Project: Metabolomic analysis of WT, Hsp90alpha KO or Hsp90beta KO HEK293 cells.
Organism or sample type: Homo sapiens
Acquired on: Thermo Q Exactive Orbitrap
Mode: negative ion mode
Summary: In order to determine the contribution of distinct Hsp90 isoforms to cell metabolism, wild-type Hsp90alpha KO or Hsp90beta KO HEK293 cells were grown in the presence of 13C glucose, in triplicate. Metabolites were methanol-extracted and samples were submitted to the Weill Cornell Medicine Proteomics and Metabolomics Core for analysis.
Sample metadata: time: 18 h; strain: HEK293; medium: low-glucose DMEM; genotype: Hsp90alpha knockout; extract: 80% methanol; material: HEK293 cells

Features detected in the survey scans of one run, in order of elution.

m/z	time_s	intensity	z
140.010	545	4.0e4	-
167.035	545	3.8e4	-
381.009	547	1.5e5	-
145.062	547	1.1e5	-
246.109	547	7.3e4	-
323.096	547	7.0e4	-
274.962	547	6.8e4	-
219.977	547	5.5e4	-
447.034	547	3.1e4	-
244.067	548	3.0e5	-
244.113	548	2.7e5	-
238.093	548	2.2e5	-
218.052	548	1.1e5	-
132.982	548	6.0e4	-
195.044	548	5.5e4	-
463.012	548	4.3e4	-
356.965	548	3.6e4	-
155.002	549	3.0e5	-
157.025	549	2.6e5	1
241.093	549	1.5e5	-
173.057	549	1.2e5	-
192.034	549	7.6e4	-
246.981	549	7.5e4	-
365.031	549	6.4e4	-
378.152	550	3.1e4	-
99.006	552	1.7e5	-
283.028	552	1.6e5	-
263.012	552	6.9e4	-
547.121	552	4.4e4	-
352.105	552	4.4e4	-
465.117	553	1.8e5	1
386.124	553	1.2e5	1
143.991	553	1.2e5	-
181.009	553	1.1e5	-
205.083	553	6.9e4	-
441.073	553	6.4e4	-
119.947	553	5.5e4	-
470.134	553	3.8e4	-
280.978	553	3.6e4	-
388.131	554	2.0e5	1
419.091	554	5.1e4	-
387.026	554	3.8e4	-
227.104	554	3.6e4	-
338.998	554	3.4e4	-
119.039	556	4.8e4	-
446.110	556	3.5e4	-
175.072	557	1.7e5	-
122.025	557	1.4e5	-
146.966	557	1.4e5	-
134.895	557	1.3e5	-
346.118	557	7.6e4	-
194.906	557	5.7e4	-
204.971	557	4.3e4	-
98.967	557	3.8e4	-
136.892	557	3.7e4	-
272.062	557	3.6e4	-
260.975	557	3.4e4	-
152.996	559	1.4e5	-
249.016	559	7.6e4	-
117.929	559	5.5e4	-
206.067	559	5.0e4	-
268.024	559	3.9e4	-
259.130	561	6.3e4	-
304.000	561	5.1e4	-
283.997	561	4.7e4	-
306.050	561	3.6e4	-
100.040	561	3.2e4	-
262.015	561	3.2e4	-
221.997	562	1.8e5	-
322.028	562	1.3e5	-
187.097	562	1.2e5	-
404.031	562	8.0e4	-
232.094	562	7.1e4	-
198.975	562	6.9e4	-
223.994	562	6.2e4	-
351.067	562	6.2e4	-
116.929	563	4.2e5	-
328.045	563	1.7e5	-
118.970	563	1.0e5	-
252.066	563	9.5e4	-
410.048	563	3.9e4	-
409.103	563	3.9e4	-
174.037	563	3.7e4	-
388.053	563	3.4e4	-
116.972	565	3.3e5	-
327.100	565	1.5e5	-
305.023	565	1.2e5	-
178.973	565	1.1e5	-
275.054	565	4.5e4	-
205.051	565	4.4e4	-
171.027	565	3.3e4	-
201.038	565	3.1e4	-
267.079	566	1.3e5	-
321.080	566	1.1e5	-
261.059	566	8.8e4	-
156.027	566	5.2e4	-
97.029	566	4.1e4	-
168.067	566	3.9e4	-
247.068	566	3.5e4	-
199.134	566	3.5e4	-
135.945	566	3.4e4	-
251.148	566	3.1e4	-
242.052	567	4.2e5	1
344.102	567	3.8e5	1
220.049	567	3.4e5	-
222.047	567	1.1e5	-
277.033	567	9.5e4	-
89.043	567	5.1e4	-
154.928	567	4.1e4	-
166.994	567	3.7e4	-
327.088	567	3.6e4	-
219.010	567	3.3e4	-
144.038	567	3.2e4	-
283.053	568	1.2e5	-
365.139	568	7.1e4	-
376.071	568	6.0e4	-
371.160	568	5.3e4	-
153.018	568	4.1e4	-
270.024	568	3.8e4	-
100.031	568	3.6e4	-
316.050	568	3.3e4	-
105.038	570	3.7e5	-
74.024	570	2.7e5	-
294.069	570	2.4e5	-
317.090	570	1.3e5	-
398.120	570	1.1e5	-
370.054	570	7.9e4	-
234.047	570	5.6e4	-
253.009	570	4.0e4	-
179.047	570	3.8e4	-
366.150	570	3.3e4	-
189.031	570	3.1e4	-
288.051	571	2.0e5	-
211.039	571	1.9e5	-
365.116	571	1.5e5	-
250.021	571	9.3e4	-
469.168	571	9.1e4	-
308.099	571	5.0e4	-
319.091	571	4.5e4	-
441.103	571	4.3e4	-
117.038	571	4.3e4	-
354.074	571	4.1e4	-
114.028	571	4.1e4	-
379.145	571	3.9e4	-
182.046	571	3.8e4	-
122.025	572	1.6e5	-
215.039	572	1.5e5	-
190.018	572	1.3e5	-
152.044	572	1.2e5	-
272.074	572	6.3e4	-
341.072	572	6.0e4	-
314.119	572	5.7e4	-
161.036	572	5.0e4	-
567.237	572	4.6e4	-
589.218	572	4.4e4	-
185.067	572	3.5e4	-
378.134	572	3.4e4	-
198.050	572	3.2e4	-
173.045	572	3.1e4	-
436.165	573	2.2e5	-
292.072	573	2.0e5	-
408.162	573	1.8e5	1
245.043	573	1.4e5	-
540.216	573	1.3e5	-
359.099	573	1.1e5	-
283.102	573	8.7e4	-
203.104	573	7.6e4	-
168.030	573	7.0e4	-
312.130	573	6.2e4	-
169.098	573	3.8e4	-
363.097	573	3.7e4	-
105.019	574	3.8e5	-
211.084	574	3.3e5	1
315.131	574	6.9e4	-
373.125	574	6.8e4	-
108.029	574	5.8e4	-
671.292	574	5.8e4	-
226.057	574	5.2e4	-
390.175	574	4.6e4	-
554.213	574	4.3e4	-
150.020	574	4.1e4	-
698.312	574	4.1e4	-
428.214	574	4.0e4	-
450.160	574	3.7e4	-
239.067	574	3.4e4	-
649.309	576	1.5e5	1
430.148	576	1.2e5	-
302.101	576	1.1e5	-
319.127	576	7.6e4	-
518.234	576	6.2e4	-
284.110	576	4.3e4	-
231.006	576	3.5e4	-
182.021	576	3.3e4	-
139.984	577	2.5e5	-
299.087	577	1.0e5	-
299.105	577	5.1e4	-
414.170	577	4.7e4	-
654.346	578	3.2e5	1
212.024	578	1.3e5	-
676.331	578	1.3e5	1
